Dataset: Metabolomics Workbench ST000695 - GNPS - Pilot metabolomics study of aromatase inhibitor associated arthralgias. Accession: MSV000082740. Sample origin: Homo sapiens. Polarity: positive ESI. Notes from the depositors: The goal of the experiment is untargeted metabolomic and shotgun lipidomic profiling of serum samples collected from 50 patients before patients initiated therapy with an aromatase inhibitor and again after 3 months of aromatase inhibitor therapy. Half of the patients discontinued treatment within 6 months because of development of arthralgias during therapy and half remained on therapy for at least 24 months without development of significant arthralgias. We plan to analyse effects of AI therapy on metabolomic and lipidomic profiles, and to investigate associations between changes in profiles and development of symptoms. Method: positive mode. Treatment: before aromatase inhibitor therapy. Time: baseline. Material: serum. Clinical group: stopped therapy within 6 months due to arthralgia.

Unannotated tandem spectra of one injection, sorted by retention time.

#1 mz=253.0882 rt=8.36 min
(59.0633, 40%)|(116.9681, 62%)|(134.9784, 5%)|(195.0365, 100%)
(253.0891, 10%)

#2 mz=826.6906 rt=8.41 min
(184.0732, 36%)|(654.6141, 13%)|(778.6097, 29%)|(815.6966, 100%)
(816.7001, 9%)

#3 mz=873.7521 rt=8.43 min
(184.0736, 13%)|(815.6999, 100%)|(873.7495, 16%)

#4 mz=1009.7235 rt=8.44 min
(184.0728, 13%)|(815.6993, 100%)|(1009.7270, 22%)

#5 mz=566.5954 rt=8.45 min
(57.0719, 1%)|(59.0626, 39%)|(116.9669, 5%)|(184.0791, 1%)
(195.0343, 8%)|(196.0420, 8%)|(228.1912, 1%)|(253.0820, 1%)
(282.2750, 5%)|(299.3090, 3%)|(309.3217, 2%)|(311.2957, 2%)
(371.0444, 7%)|(372.0553, 16%)|(372.0769, 6%)|(476.3129, 2%)
(531.5351, 16%)|(549.3006, 4%)|(549.5220, 23%)|(549.5516, 5%)
(566.5971, 100%)

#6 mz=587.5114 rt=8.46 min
(59.0634, 100%)|(87.0469, 4%)|(116.9654, 8%)|(195.0370, 35%)
(313.2779, 8%)|(314.2810, 13%)|(393.2852, 6%)|(393.3091, 31%)
(552.4176, 23%)|(552.4890, 10%)|(552.5075, 15%)|(570.4180, 7%)
(570.4399, 3%)

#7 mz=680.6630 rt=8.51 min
(59.0631, 15%)|(264.2690, 1%)|(495.2667, 2%)|(551.3259, 3%)
(604.6017, 4%)|(607.3892, 4%)|(622.6145, 1%)|(662.6454, 2%)
(663.4526, 12%)|(680.6667, 100%)

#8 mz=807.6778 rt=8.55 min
(59.0623, 6%)|(184.0744, 21%)|(185.0748, 3%)|(195.0409, 2%)
(534.4122, 2%)|(624.5117, 3%)|(624.5599, 7%)|(645.5389, 4%)
(687.5383, 4%)|(745.5166, 4%)|(747.5743, 6%)|(747.6073, 7%)
(748.5068, 17%)|(748.5623, 16%)|(790.5383, 2%)|(790.6595, 3%)
(807.6738, 100%)

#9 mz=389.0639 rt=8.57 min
(116.9682, 27%)|(134.9788, 4%)|(195.0370, 100%)|(371.0571, 20%)
(389.0664, 5%)

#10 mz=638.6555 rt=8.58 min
(59.0630, 14%)|(283.2726, 12%)|(313.2703, 5%)|(339.2892, 37%)
(453.1121, 9%)|(509.1959, 9%)|(565.2502, 15%)|(597.4659, 13%)
(603.5141, 12%)|(603.5381, 83%)|(620.6011, 9%)|(620.6235, 7%)
(621.2892, 4%)|(621.3137, 59%)|(621.4202, 11%)|(621.5484, 7%)
(621.6330, 7%)|(638.6478, 100%)

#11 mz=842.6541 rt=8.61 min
(116.9683, 6%)|(184.0733, 30%)|(195.0356, 100%)|(630.6181, 6%)
(784.5840, 12%)|(824.7130, 4%)

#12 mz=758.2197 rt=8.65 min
(147.0652, 1%)|(149.0461, 1%)|(184.0730, 8%)|(207.0297, 1%)
(221.0843, 4%)|(225.0406, 1%)|(239.0936, 1%)|(267.0007, 1%)
(281.0509, 14%)|(295.1018, 1%)|(299.0633, 2%)|(326.9654, 1%)
(341.0172, 6%)|(355.0709, 5%)|(359.0299, 1%)|(415.0365, 6%)
(429.0883, 9%)|(475.0046, 1%)|(503.1082, 12%)|(758.2217, 100%)

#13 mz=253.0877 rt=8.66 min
(59.0634, 39%)|(88.9381, 3%)|(116.9682, 66%)|(134.9792, 6%)
(195.0372, 100%)|(253.0913, 10%)

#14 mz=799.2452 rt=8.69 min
(59.0621, 6%)|(184.0738, 11%)|(217.0177, 68%)|(411.0453, 100%)
(587.0537, 5%)|(605.0769, 32%)|(799.2484, 79%)

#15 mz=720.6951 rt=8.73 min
(59.0631, 7%)|(184.0712, 2%)|(369.3548, 1%)|(579.5339, 23%)
(644.6638, 1%)|(649.4381, 2%)|(662.6448, 3%)|(720.6959, 100%)

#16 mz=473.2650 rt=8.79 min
(59.0633, 23%)|(116.9698, 16%)|(195.0360, 62%)|(237.0846, 50%)
(279.0881, 31%)|(279.1138, 6%)|(411.1354, 5%)|(473.2638, 100%)

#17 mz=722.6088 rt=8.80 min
(59.0643, 11%)|(147.1173, 6%)|(273.2574, 4%)|(327.0733, 7%)
(369.3543, 100%)|(453.2229, 12%)|(579.3323, 6%)|(579.3696, 11%)
(581.5305, 17%)|(607.5615, 16%)|(687.4559, 8%)|(687.5012, 14%)
(687.5632, 18%)|(705.5014, 77%)|(705.5401, 16%)|(722.6083, 6%)

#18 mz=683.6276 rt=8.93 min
(59.0630, 14%)|(383.3163, 45%)|(384.3183, 63%)|(385.3387, 9%)
(385.3548, 21%)|(386.3517, 41%)|(409.3332, 69%)|(410.3356, 64%)
(411.3354, 8%)|(412.3365, 5%)|(550.5129, 5%)|(577.5162, 18%)
(578.5219, 100%)|(620.6436, 18%)|(623.3215, 7%)|(638.6339, 24%)
(647.6410, 10%)|(648.6115, 14%)|(665.6614, 49%)|(666.4764, 7%)
(672.6157, 6%)|(672.6386, 23%)

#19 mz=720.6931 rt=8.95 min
(59.0649, 9%)|(161.1334, 4%)|(175.1495, 3%)|(184.0692, 11%)
(253.2541, 4%)|(259.2449, 4%)|(301.2037, 6%)|(337.2753, 5%)
(369.3506, 83%)|(383.3256, 4%)|(421.3242, 5%)|(579.5308, 100%)
(634.6284, 12%)|(667.4395, 4%)|(669.5458, 9%)|(669.5980, 8%)
(685.4585, 14%)|(685.5961, 5%)|(685.6248, 5%)|(702.6620, 5%)
(703.4765, 8%)|(703.5779, 4%)

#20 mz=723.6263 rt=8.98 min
(59.0635, 10%)|(74.0976, 3%)|(264.2739, 4%)|(335.2171, 5%)
(369.3562, 5%)|(454.2222, 4%)|(478.3371, 4%)|(579.3335, 7%)
(580.3813, 4%)|(608.5765, 4%)|(632.6290, 17%)|(632.6617, 6%)
(650.6523, 9%)|(663.5002, 3%)|(665.5307, 4%)|(706.5035, 100%)
(706.6251, 4%)|(723.6240, 63%)

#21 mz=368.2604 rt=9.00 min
(59.0517, 5%)|(87.0485, 2%)|(91.0544, 3%)|(98.9788, 4%)
(101.0594, 38%)|(149.0200, 15%)|(175.1472, 5%)|(217.1438, 4%)
(307.9813, 2%)|(333.1953, 4%)|(333.2666, 18%)|(351.2252, 5%)
(351.2473, 51%)|(368.2604, 100%)

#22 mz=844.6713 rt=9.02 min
(116.9677, 4%)|(184.0740, 7%)|(195.0365, 75%)|(632.6306, 4%)
(786.6010, 12%)|(844.6725, 100%)

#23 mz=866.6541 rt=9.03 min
(217.0166, 7%)|(672.6250, 100%)|(808.5797, 6%)|(866.6577, 64%)

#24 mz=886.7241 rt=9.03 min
(184.0717, 6%)|(195.0349, 15%)|(237.0836, 42%)|(253.0895, 12%)
(259.2099, 3%)|(575.4899, 4%)|(589.4913, 14%)|(595.4797, 5%)
(597.4882, 3%)|(599.5049, 14%)|(672.6338, 7%)|(706.7025, 4%)
(706.7257, 4%)|(724.7188, 21%)|(826.5265, 3%)|(826.6451, 3%)
(826.6885, 3%)|(828.6639, 5%)|(851.7144, 24%)|(869.6990, 4%)
(869.7263, 4%)|(886.7280, 100%)

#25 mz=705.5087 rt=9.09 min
(59.0666, 11%)|(147.1169, 8%)|(184.0702, 39%)|(185.0674, 3%)
(185.0885, 9%)|(195.0390, 23%)|(264.2753, 11%)|(278.2821, 38%)
(367.3465, 13%)|(368.3359, 8%)|(369.3598, 95%)|(370.3591, 63%)
(647.4329, 11%)|(647.4741, 39%)|(670.5795, 41%)|(705.5077, 100%)

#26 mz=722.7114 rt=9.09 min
(59.0630, 12%)|(278.2835, 1%)|(369.3539, 5%)|(451.3774, 1%)
(507.4317, 1%)|(581.5355, 1%)|(646.6481, 4%)|(659.6729, 1%)
(664.6677, 1%)|(671.5835, 1%)|(704.5908, 1%)|(704.6949, 3%)
(705.5002, 5%)|(705.6120, 1%)|(720.4337, 1%)|(722.7130, 100%)

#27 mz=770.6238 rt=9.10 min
(161.1331, 3%)|(184.0740, 4%)|(471.3455, 3%)|(473.3511, 2%)
(497.3761, 2%)|(499.3802, 15%)|(525.3945, 3%)|(527.4229, 4%)
(547.4749, 44%)|(549.4955, 6%)|(710.3713, 3%)|(711.4142, 1%)
(712.3804, 8%)|(767.9514, 1%)|(770.6218, 100%)

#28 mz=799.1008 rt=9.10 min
(184.0727, 5%)|(217.0183, 55%)|(411.0479, 100%)|(500.3921, 3%)
(574.4883, 8%)|(587.0401, 3%)|(587.0674, 4%)|(605.0749, 31%)
(781.1047, 4%)|(781.6715, 4%)|(799.0956, 24%)

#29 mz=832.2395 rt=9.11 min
(184.0705, 4%)|(184.0962, 1%)|(207.0322, 1%)|(221.0853, 4%)
(267.0004, 1%)|(281.0502, 9%)|(295.1051, 1%)|(299.0573, 1%)
(326.9739, 1%)|(341.0124, 2%)|(355.0713, 23%)|(400.9955, 2%)
(415.0407, 4%)|(429.0891, 5%)|(429.1118, 1%)|(489.0631, 1%)
(503.1053, 3%)|(577.1364, 4%)|(601.5141, 3%)|(773.5171, 1%)
(815.2104, 2%)|(832.2416, 100%)

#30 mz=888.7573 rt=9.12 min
(571.4804, 5%)|(573.4889, 9%)|(575.5015, 10%)|(597.4872, 16%)
(599.4968, 4%)|(830.6954, 10%)|(853.7231, 100%)|(888.7524, 57%)
